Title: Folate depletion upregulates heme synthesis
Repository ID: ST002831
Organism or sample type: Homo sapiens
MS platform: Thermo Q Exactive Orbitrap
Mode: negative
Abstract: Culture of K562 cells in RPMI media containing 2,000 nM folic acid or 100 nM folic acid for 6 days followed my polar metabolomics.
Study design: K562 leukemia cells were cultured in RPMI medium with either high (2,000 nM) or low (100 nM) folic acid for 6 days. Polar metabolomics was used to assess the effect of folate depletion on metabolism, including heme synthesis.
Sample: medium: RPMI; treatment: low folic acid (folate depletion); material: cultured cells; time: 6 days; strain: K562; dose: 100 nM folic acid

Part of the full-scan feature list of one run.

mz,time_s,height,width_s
281.041,242,7.7e4,5
420.078,245,2.2e5,25
200.056,245,2.2e5,28
116.035,245,1.1e5,24
103.040,245,1.1e5,28
125.024,245,9.2e4,28
395.073,245,8.8e4,14
176.028,245,7.7e4,17
231.051,247,6.9e5,27
330.047,247,5.6e5,28
298.057,247,3.7e5,25
110.036,247,3.5e5,11
155.083,247,3.3e5,15
261.061,247,3.1e5,24
429.079,247,2.8e5,22
172.958,247,2.3e5,11
263.040,247,1.6e5,16
113.036,247,1.5e5,26
161.028,247,1.4e5,26
311.052,247,1.3e5,25
290.088,247,1.2e5,16
100.004,247,1.1e5,28
240.012,247,1.0e5,23
282.062,247,7.7e4,32
267.014,247,7.5e4,15
331.031,248,2.8e5,23
213.051,249,3.3e5,28
155.046,249,3.0e5,37
134.061,249,2.4e5,26
177.040,249,2.4e5,28
251.077,249,1.5e5,31
157.050,249,8.7e4,15
272.041,251,3.6e5,22
368.110,251,2.7e5,18
184.061,251,2.5e5,17
159.041,251,2.2e5,15
249.051,251,9.1e4,15
364.088,251,8.1e4,36
331.050,251,8.1e4,22
379.052,251,7.6e4,28
219.014,253,3.2e5,22
367.105,253,8.7e4,9
129.019,256,6.7e5,15
180.030,256,5.1e5,30
179.054,256,2.8e5,30
353.099,256,1.4e5,29
322.104,256,9.6e4,24
164.035,256,9.4e4,35
136.040,256,8.0e4,30
219.051,256,7.5e4,26
149.994,256,7.2e4,56
443.047,257,1.8e5,10
72.993,258,7.4e5,6
274.057,258,4.3e5,28
241.035,258,3.5e5,4
163.014,258,2.2e5,11
139.015,258,1.5e5,17
415.052,258,1.4e5,8
197.056,258,1.3e5,69
413.036,258,1.1e5,11
359.073,258,9.7e4,16
224.044,258,8.3e4,14
313.057,258,7.8e4,37
75.011,260,3.3e5,15
351.057,260,1.9e5,30
330.083,260,1.7e5,35
321.063,260,1.5e5,13
276.072,260,1.0e5,37
77.013,262,5.0e5,19
75.011,262,4.3e5,17
75.006,262,3.3e5,13
142.996,262,3.2e5,19
105.008,262,2.2e5,24
103.007,262,1.6e5,13
74.991,262,1.5e5,19
103.007,262,1.4e5,11
195.041,262,1.1e5,19
862.587,262,9.6e4,13
103.008,262,8.6e4,11
320.070,263,3.0e5,28
347.073,263,7.3e4,10
232.046,264,3.6e5,30
159.030,264,2.8e5,15
251.041,264,1.9e5,14
248.049,264,1.9e5,24
329.062,264,1.5e5,34
75.026,264,1.4e5,13
189.034,264,1.2e5,24
75.001,264,9.9e4,17
130.014,264,8.5e4,13
166.014,264,8.3e4,22
345.083,264,8.0e4,23
350.109,265,3.5e5,11
253.046,265,3.2e5,15
340.030,265,8.9e4,10
206.067,266,7.2e5,24
192.051,266,6.6e5,11
132.012,266,3.9e5,11
439.099,266,3.4e5,15
188.020,266,2.1e5,26
354.047,266,2.0e5,10
240.085,266,1.6e5,12
214.072,266,1.5e5,24
322.077,266,1.5e5,11
75.012,266,1.5e5,13
334.059,266,1.4e5,11
191.019,266,1.3e5,13
321.082,266,1.1e5,11
88.988,266,1.1e5,11
262.056,266,1.0e5,12
437.214,266,9.3e4,6
141.019,266,9.1e4,15
297.109,266,8.8e4,6
404.083,266,8.4e4,10
296.041,266,8.4e4,11
254.998,266,7.9e4,11
271.057,267,4.7e5,12
265.002,267,2.0e5,9
386.969,267,1.9e5,8
396.057,267,1.7e5,11
352.125,267,1.1e5,8
317.062,267,7.6e4,26
360.111,268,7.2e5,9
357.075,268,5.3e5,6
319.048,268,2.0e5,7
169.062,268,1.9e5,19
359.115,268,1.7e5,7
146.082,268,1.5e5,13
88.040,268,1.2e5,15
305.062,268,1.1e5,13
101.005,268,1.1e5,11
332.976,268,1.0e5,10
357.094,268,9.3e4,21
343.078,268,9.0e4,21
303.083,268,8.9e4,27
461.074,268,8.4e4,6
277.037,268,7.8e4,9
287.022,268,7.3e4,6
230.030,270,4.2e5,12
385.041,270,3.8e5,4
356.079,270,1.7e5,8
99.009,271,7.7e5,15
373.104,271,5.4e5,12
288.041,271,5.3e5,10
477.069,271,4.6e5,9
332.062,271,4.2e5,42
318.083,271,4.0e5,37
217.035,271,3.5e5,19
363.074,271,3.4e5,10
363.037,271,2.4e5,6
342.045,271,1.8e5,11
424.036,271,1.7e5,10
329.032,271,1.6e5,11
288.053,271,1.4e5,9
301.068,271,1.3e5,19
345.094,271,1.3e5,19
476.073,271,1.1e5,9
394.050,271,1.0e5,19
239.140,271,9.8e4,15
369.057,271,9.1e4,23
166.051,271,9.0e4,28
332.043,271,8.9e4,9
389.084,271,8.8e4,13
312.035,271,8.3e4,20
348.074,271,7.8e4,10
565.086,271,7.5e4,6
318.065,271,7.4e4,9
223.024,271,7.4e4,14
299.052,271,7.3e4,11
364.125,271,7.3e4,6
281.041,272,1.4e5,16
441.115,272,1.0e5,25
304.067,273,4.9e5,24
430.099,273,4.3e5,20
110.976,273,3.6e5,13
387.057,273,3.1e5,15
149.045,273,3.0e5,13
119.035,273,2.8e5,32
357.046,273,2.4e5,47
186.026,273,2.4e5,11
73.029,273,2.3e5,15
242.067,273,2.1e5,61
358.041,273,1.7e5,16
183.041,273,1.7e5,52
169.025,273,1.5e5,22
171.030,273,1.4e5,48
163.051,273,1.3e5,17
291.053,273,1.3e5,11
261.025,273,1.2e5,86
208.119,273,1.1e5,13
243.014,273,1.0e5,15
302.088,273,9.7e4,6
559.123,273,9.5e4,9
123.056,273,9.3e4,63
343.048,273,8.3e4,13
289.075,273,8.2e4,6
380.062,273,7.2e4,6
341.080,274,8.3e4,26
432.078,275,7.2e5,36
307.112,275,5.5e5,17
393.046,275,5.1e5,17
144.030,275,4.9e5,19
430.060,275,4.4e5,10
215.535,275,4.3e5,15
112.004,275,3.4e5,17
88.004,275,3.2e5,22
374.073,275,3.1e5,22
172.958,275,2.8e5,9
425.003,275,2.7e5,8
228.127,275,2.3e5,20
285.025,275,2.2e5,13
260.041,275,2.2e5,16
303.053,275,1.9e5,10
165.041,275,1.9e5,15
317.051,275,1.9e5,14
350.073,275,1.9e5,20
685.204,275,1.8e5,25
392.083,275,1.7e5,16
491.084,275,1.6e5,14
263.040,275,1.6e5,17
183.030,275,1.5e5,50
183.017,275,1.5e5,22
365.073,275,1.5e5,13
276.044,275,1.3e5,8
220.179,275,1.3e5,14
124.038,275,1.1e5,15
294.073,275,1.1e5,11
181.062,275,1.1e5,13
327.019,275,1.1e5,11
370.078,275,1.1e5,16
361.059,275,1.0e5,13
292.067,275,9.8e4,25
333.064,275,9.7e4,11
360.094,275,9.1e4,18
323.062,275,9.0e4,37
446.094,275,8.7e4,13
607.223,275,8.7e4,26
301.020,275,8.6e4,13
443.095,275,8.4e4,21
412.050,275,8.0e4,17
295.009,275,7.9e4,6
319.086,275,7.8e4,15
331.078,275,7.8e4,6
258.069,275,7.7e4,6
317.062,275,7.7e4,24
579.131,275,7.4e4,9
383.073,275,7.4e4,32
307.030,276,2.5e5,19
326.050,276,2.5e5,14
598.084,276,7.4e4,6
208.023,277,7.3e5,22
342.096,277,4.6e5,6
205.035,277,4.2e5,17
194.530,277,3.9e5,26
115.070,277,3.8e5,15
604.101,277,2.0e5,14
118.051,277,1.9e5,15
340.067,277,1.5e5,19
198.004,277,1.5e5,19
127.999,277,1.5e5,17
291.072,277,1.3e5,22
243.026,277,1.2e5,11
127.027,277,1.1e5,13
84.009,277,1.1e5,24
229.083,277,1.1e5,6
170.010,277,1.0e5,45
284.077,277,9.1e4,6
347.042,277,8.8e4,6
427.061,277,8.7e4,15
355.078,277,8.1e4,26
315.073,277,8.1e4,13
397.089,277,7.4e4,6
174.041,279,6.9e5,26
356.062,279,6.6e5,12
199.072,279,5.7e5,22
406.080,279,5.5e5,14
85.029,279,3.8e5,17
411.045,279,2.2e5,14
327.056,279,1.7e5,14
373.089,279,1.5e5,10
161.009,279,1.3e5,19
222.041,279,1.2e5,30
327.052,279,1.1e5,11
397.128,279,1.0e5,13
235.046,279,9.1e4,17
347.062,279,9.1e4,22
225.051,279,9.0e4,6
380.083,279,8.9e4,6
327.062,279,7.4e4,6
459.087,280,1.8e5,17
385.061,281,5.3e5,23
413.082,281,3.3e5,16
303.035,281,2.6e5,21
178.012,281,2.3e5,19
406.039,281,2.3e5,23
401.084,281,1.7e5,15
349.078,281,1.6e5,18
227.201,281,1.4e5,83
270.023,281,1.4e5,19
130.023,281,1.3e5,17
339.082,281,1.2e5,17
175.996,281,1.2e5,24
149.035,281,1.1e5,15
157.033,281,1.1e5,24
320.062,281,1.1e5,20
154.062,281,9.5e4,24
239.019,281,9.1e4,9
241.083,283,4.3e5,19
151.051,284,3.0e5,17
176.056,284,2.9e5,22
185.975,284,2.8e5,11
190.072,284,1.6e5,26
405.083,284,1.6e5,13
152.035,284,1.2e5,28
146.046,284,1.1e5,97
82.030,284,1.1e5,22
110.025,286,3.9e5,17
154.014,286,3.7e5,37
313.068,286,3.0e5,26
163.025,286,2.6e5,17
423.066,286,2.3e5,11
153.030,286,1.9e5,56
362.073,286,1.6e5,18
199.170,286,1.5e5,128
260.046,286,1.5e5,10
337.041,286,1.5e5,19
127.040,286,1.5e5,19
409.050,286,1.4e5,14
294.179,286,1.4e5,37
121.041,286,1.4e5,17
458.122,286,1.1e5,13
209.057,286,1.1e5,13
846.592,286,1.1e5,39
420.078,286,9.1e4,16
319.598,286,8.9e4,24
434.094,286,8.5e4,13
124.040,286,8.3e4,26
465.100,286,8.0e4,11
417.079,286,7.5e4,13
261.042,288,6.5e5,13
101.024,288,5.9e5,35
138.020,288,4.9e5,17
147.045,288,4.1e5,15
378.085,288,3.1e5,10
185.057,288,2.9e5,41
277.056,288,2.4e5,46
98.001,288,2.4e5,22
324.084,288,1.9e5,31
196.025,288,1.8e5,39
227.067,288,1.7e5,27
227.031,288,1.5e5,14
173.095,288,1.5e5,13
272.077,288,1.4e5,22
83.014,288,1.3e5,19
220.178,288,1.2e5,10
196.061,288,1.1e5,19
315.036,288,1.1e5,65
377.087,288,9.6e4,11
210.052,288,9.3e4,19
219.051,288,9.2e4,19
310.057,288,9.1e4,18
297.109,288,8.6e4,11
285.109,288,8.6e4,16
135.971,288,8.2e4,63
342.083,288,7.3e4,6
492.099,289,8.7e4,12
429.079,290,6.3e5,16
109.041,290,3.6e5,17
289.056,290,3.5e5,39
113.024,290,2.5e5,30
124.004,290,2.0e5,19
415.063,290,1.4e5,9
227.020,290,1.4e5,15
269.078,290,1.3e5,20
273.061,290,1.2e5,23
520.094,290,9.0e4,13
386.045,290,8.8e4,6
361.089,290,7.6e4,22
308.052,290,7.4e4,6
220.046,292,7.3e5,21
351.057,292,4.7e5,22
305.051,292,3.4e5,36
273.072,292,2.0e5,23
249.025,292,1.4e5,19
182.046,292,1.1e5,48
261.061,292,1.0e5,23
239.140,292,9.3e4,48
221.054,292,7.8e4,13
229.046,293,3.1e5,21
385.041,293,2.4e5,36
411.066,293,1.6e5,18
181.051,294,6.8e5,19
212.056,294,6.5e5,19
311.088,294,3.8e5,17
291.036,294,3.2e5,36
125.035,294,3.1e5,45
172.958,294,2.8e5,19
283.057,294,1.7e5,28
318.047,294,1.2e5,23
399.057,294,1.0e5,50
